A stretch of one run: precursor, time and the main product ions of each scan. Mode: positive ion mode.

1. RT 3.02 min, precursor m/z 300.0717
103.0237:0.549
104.0292:0.172
107.0208:0.163
130.0241:0.146
131.0229:1.000
132.0267:0.353
133.0007:0.097
139.9762:0.129
152.0084:0.380
170.0206:0.455
186.0020:0.110
195.0427:0.267
213.0539:0.410
222.0253:0.098
248.0418:0.116
254.0324:0.169
255.0342:0.124
272.0441:0.194
273.0510:0.154
290.0555:0.253
291.0591:0.215
300.0710:0.902

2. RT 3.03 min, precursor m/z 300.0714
103.0245:0.747
104.0281:0.190
107.0199:0.208
131.0229:0.973
132.0262:0.173
133.0014:0.112
139.9757:0.109
147.0192:0.141
152.0087:0.198
170.0200:0.475
195.0419:0.158
213.0543:0.194
222.0300:0.130
254.0343:0.132
255.0374:0.127
272.0454:0.196
273.0474:0.130
280.1770:0.191
282.0624:0.113
290.0583:0.349
291.0608:0.211
300.0715:1.000

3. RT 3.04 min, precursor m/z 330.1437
81.0372:0.082
84.0121:0.265
91.0239:0.110
93.0390:0.247
95.0551:1.000
96.0592:0.093
99.0147:0.066
102.0258:0.163
109.0726:0.432
113.0313:0.069
119.0578:0.308
121.0751:0.068
123.0535:0.068
130.0232:0.379
131.0238:0.143
137.0707:0.970
138.0735:0.077
148.0362:0.192
151.0847:0.064
155.0829:0.164
165.0674:0.148
183.0796:0.069

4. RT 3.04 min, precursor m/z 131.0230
77.0057:0.796
78.0098:0.047
95.0189:0.313
102.0167:0.157
103.0245:1.000
104.0283:0.119
105.0154:0.562
106.0179:0.057

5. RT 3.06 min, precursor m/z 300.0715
84.0118:0.104
103.0244:0.674
104.0279:0.213
107.0573:0.094
130.0231:0.092
131.0231:1.000
132.0261:0.299
139.9771:0.139
148.0369:0.093
152.0076:0.275
170.0200:0.508
185.9871:0.096
230.0304:0.112
248.0447:0.106
254.0314:0.171
255.0354:0.115
266.0542:0.146
272.0460:0.265
273.0488:0.193
290.0547:0.243
291.0607:0.208
300.0724:0.955

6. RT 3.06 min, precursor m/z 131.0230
77.0060:0.740
95.0187:0.275
102.0169:0.136
103.0245:1.000
104.0282:0.088
105.0155:0.524
106.0183:0.050

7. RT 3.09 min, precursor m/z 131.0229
77.0054:0.765
78.0099:0.046
95.0185:0.368
102.0173:0.171
103.0246:1.000
104.0282:0.147
105.0155:0.533

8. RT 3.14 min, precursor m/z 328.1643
81.0369:0.057
84.0115:0.091
93.0390:0.059
95.0549:0.823
102.0247:0.061
105.0391:0.067
107.0567:0.126
109.0359:0.041
109.0717:0.047
123.0534:0.574
123.0902:0.048
130.0232:0.123
135.0925:0.047
141.0655:1.000
144.0402:0.040
148.0365:0.043
151.0871:0.195
175.0366:0.059
179.0852:0.099

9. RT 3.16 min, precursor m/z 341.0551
133.0024:0.061
151.0873:0.098
239.0538:1.000
240.0571:0.149
267.0506:0.264
268.0544:0.040
295.0468:0.419
296.0507:0.056

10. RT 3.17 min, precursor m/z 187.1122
67.0199:0.127
77.0048:0.110
79.0218:0.647
80.0250:0.090
81.0372:0.971
85.0325:0.280
91.0226:0.701
93.0393:0.233
97.0332:0.113
103.0246:0.177
105.0400:0.512
107.0569:1.000
109.0363:0.812
109.0723:0.233
110.0395:0.138
121.0733:0.278
125.0717:0.098
131.0581:0.133
132.0615:0.093
133.0751:0.181
149.0715:0.521
167.0826:0.101

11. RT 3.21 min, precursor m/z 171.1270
72.0107:1.000
83.0532:0.221
89.0395:0.198
95.0551:0.049
107.0564:0.054
171.1263:0.192

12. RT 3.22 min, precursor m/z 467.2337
84.0118:0.078
130.0241:0.393
156.0421:0.195
176.0497:0.065
194.0599:0.148
204.0454:0.174
222.0583:1.000
223.0608:0.123
224.0714:0.049
239.0863:0.115
250.0538:0.131
267.0816:0.069
268.0663:0.190
273.0939:0.059
285.0939:0.266
286.0977:0.049
467.2313:0.176

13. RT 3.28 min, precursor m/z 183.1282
67.0203:0.187
71.0154:0.094
77.0053:0.092
79.0209:0.147
81.0369:0.118
91.0232:0.826
93.0390:0.381
95.0191:0.175
95.0548:1.000
96.0588:0.051
103.0241:0.056
105.0142:0.043
105.0398:0.116
109.0720:0.191
117.0421:0.094
119.0578:0.328
123.0516:0.064
129.0430:0.055
132.0306:0.042
137.0703:0.192
147.0561:0.180
165.0675:0.123

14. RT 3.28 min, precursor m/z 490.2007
152.0087:0.032
170.0208:0.078
266.0510:0.039
277.1288:0.036
288.0745:0.053
291.1057:0.035
293.1223:0.036
294.1181:0.533
295.1370:0.057
297.1343:0.038
315.1456:0.083
334.1518:0.307
335.1550:0.062
342.1567:0.042
343.1416:0.097
361.1528:0.223
362.1555:0.046
444.1936:0.226
445.1969:0.071
472.1879:0.053
488.2199:0.070
490.2011:1.000

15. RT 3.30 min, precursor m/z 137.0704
65.0042:0.104
67.0200:0.283
77.0054:0.570
79.0224:0.308
80.0295:0.044
81.0373:0.177
91.0228:1.000
92.0267:0.095
93.0390:0.288
95.0192:0.376
95.0550:0.322
96.0245:0.109
103.0266:0.061
105.0151:0.306
107.0192:0.046
107.0585:0.043
109.0708:0.042
117.0404:0.112
119.0585:0.099
137.0721:0.172

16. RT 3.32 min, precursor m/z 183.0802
65.0030:0.060
67.0201:0.344
71.0152:0.109
77.0061:0.095
79.0215:0.197
81.0373:0.157
91.0229:0.763
92.0275:0.058
93.0390:0.362
95.0182:0.194
95.0550:1.000
96.0594:0.072
105.0156:0.144
105.0409:0.125
107.0212:0.059
109.0720:0.181
117.0436:0.098
119.0578:0.364
123.0539:0.062
137.0708:0.188
147.0555:0.143
165.0691:0.082

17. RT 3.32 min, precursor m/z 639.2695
239.0427:0.291
257.0544:0.530
258.0578:0.057
275.0663:0.678
276.0696:0.084
439.1580:1.000
440.1613:0.244
441.1667:0.055

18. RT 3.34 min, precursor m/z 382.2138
108.0522:0.048
112.0483:0.057
136.0502:0.183
154.0625:0.529
164.0480:0.177
172.0742:0.043
182.0600:0.163
200.0722:1.000
201.0755:0.110
224.1104:0.065
380.1606:0.073
382.2145:0.129

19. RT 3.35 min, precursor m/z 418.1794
107.0192:0.046
112.0476:0.044
119.0460:0.156
120.0521:0.088
131.0231:0.081
155.0335:0.086
194.0759:0.063
212.0885:0.228
213.0906:0.058
230.1016:0.073
240.0858:0.115
258.0972:1.000
259.1007:0.230
275.1491:0.098
286.0937:0.134
293.1580:0.066
304.1051:0.510
305.1094:0.090
354.1595:0.056
372.1732:0.062
400.1664:0.052
418.1805:0.166

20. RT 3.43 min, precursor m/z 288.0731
91.0231:0.623
92.0262:0.062
103.0253:0.231
105.0425:0.050
107.0198:0.114
118.0378:0.064
131.0215:0.069
144.0557:0.120
151.0023:0.671
152.0085:0.124
164.0112:0.260
168.0590:0.102
172.0541:0.089
196.0566:0.207
197.0394:0.099
199.0459:0.050
214.0677:0.077
215.0528:0.047
224.0517:0.204
225.0363:0.154
242.0649:1.000
243.0673:0.115

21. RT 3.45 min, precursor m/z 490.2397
136.9980:0.131
145.0772:0.048
175.0176:0.064
177.0333:0.068
187.1272:0.050
193.0299:0.061
202.0307:0.058
220.0426:0.941
221.0453:0.134
222.0561:0.040
248.0402:0.045
266.0511:1.000
267.0542:0.147
268.0651:0.107
472.2281:0.049

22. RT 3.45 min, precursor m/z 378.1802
139.0140:0.009
152.0076:0.018
170.0211:0.013
230.1337:0.024
249.1299:0.222
250.1329:0.027
251.0607:0.019
332.1711:0.023
350.1536:0.013
360.1690:0.042
378.1799:1.000

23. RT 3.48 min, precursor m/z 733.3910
356.1965:0.042
376.1646:0.713
377.1670:0.148
378.1803:1.000
379.1841:0.177
383.1985:0.049

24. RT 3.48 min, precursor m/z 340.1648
81.0379:0.206
91.0229:0.247
93.0397:1.000
105.0402:0.326
107.0573:0.482
109.0716:0.150
119.0561:0.138
121.0740:0.875
123.0537:0.176
131.0579:0.138
133.0751:0.949
135.0896:0.228
139.0130:0.138
145.0768:0.196
149.0715:0.178
150.0304:0.201
151.0878:0.416
161.1099:0.474
163.1261:0.189
178.0283:0.364
189.1082:0.137
224.0379:0.266

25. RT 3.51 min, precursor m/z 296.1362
67.0210:0.040
79.0216:0.112
81.0376:0.105
84.0122:0.055
91.0229:0.089
93.0387:0.252
105.0419:0.050
107.0569:0.058
121.0745:0.210
123.0894:0.604
130.0238:0.116
131.0588:0.079
147.0562:1.000
148.0356:0.095
148.0595:0.104
149.0716:0.321
150.0765:0.045
151.0878:0.102

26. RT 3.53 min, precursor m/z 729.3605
225.0938:0.133
321.1549:0.113
365.1866:0.126
367.2010:0.447
376.1652:1.000
377.1696:0.261
383.1929:0.132
385.1725:0.246
397.1770:0.183
397.2130:0.226
399.0982:0.211
399.1661:0.187
401.1503:0.270
402.1423:0.118
403.2007:0.316
404.2040:0.158
417.1820:0.279
432.1931:0.451
433.1529:0.139
433.1891:0.175
631.0485:0.114
641.0325:0.160

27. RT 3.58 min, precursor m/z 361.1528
83.0168:0.022
109.0727:0.013
111.0165:0.014
119.0585:0.013
121.0737:0.016
125.0686:0.014
139.0139:0.026
147.0907:0.012
152.0085:0.017
166.9803:0.012
179.0101:0.112
180.0139:0.018
205.0999:0.065
206.1037:0.011
221.0661:0.031
239.0793:0.027
257.0912:0.036
258.0943:0.011
315.1436:0.185
316.1468:0.024
317.1562:0.016
361.1528:1.000

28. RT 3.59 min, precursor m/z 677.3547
123.0151:0.209
123.0883:0.169
135.0925:0.154
139.0139:0.948
149.0717:0.182
207.0809:0.154
257.1388:0.416
275.1487:0.223
285.1342:0.437
293.1611:0.306
303.1475:0.382
321.1581:0.496
337.1519:0.706
337.1894:0.496
338.1578:0.136
339.1699:1.000
340.1745:0.205
347.1735:0.277
361.1513:0.902
362.1572:0.279
367.2035:0.140
383.1978:0.318

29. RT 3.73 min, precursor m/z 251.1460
98.9439:0.097
105.0402:0.131
107.0199:0.116
107.0562:0.101
117.0417:0.061
119.0594:0.081
121.0374:0.084
121.0725:0.052
129.0445:0.051
131.0543:0.052
133.0731:0.096
141.0656:0.069
149.0736:0.066
152.9945:0.065
155.0159:0.074
155.0600:0.059
157.0809:0.055
161.1110:0.092
163.0242:0.058
187.1261:0.081
233.1343:0.130
251.1463:1.000

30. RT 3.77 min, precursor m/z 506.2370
133.0749:0.051
145.0760:0.046
174.0331:0.154
176.0116:0.120
190.0283:0.061
192.0443:0.049
218.0265:0.338
219.0307:0.041
220.0423:0.427
221.0449:0.046
224.1087:0.041
236.0397:0.150
264.0351:0.415
265.0387:0.077
266.0493:0.052
277.1621:0.041
281.0641:0.060
282.0471:1.000
283.0505:0.154

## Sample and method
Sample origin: Chroogomphus tometosus
Instrument: impact HD
Study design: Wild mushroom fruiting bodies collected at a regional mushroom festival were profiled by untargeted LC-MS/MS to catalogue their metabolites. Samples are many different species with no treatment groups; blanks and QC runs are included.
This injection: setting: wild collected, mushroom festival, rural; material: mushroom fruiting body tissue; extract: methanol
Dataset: Mount Pisgah Mushrooms 2019 Samples
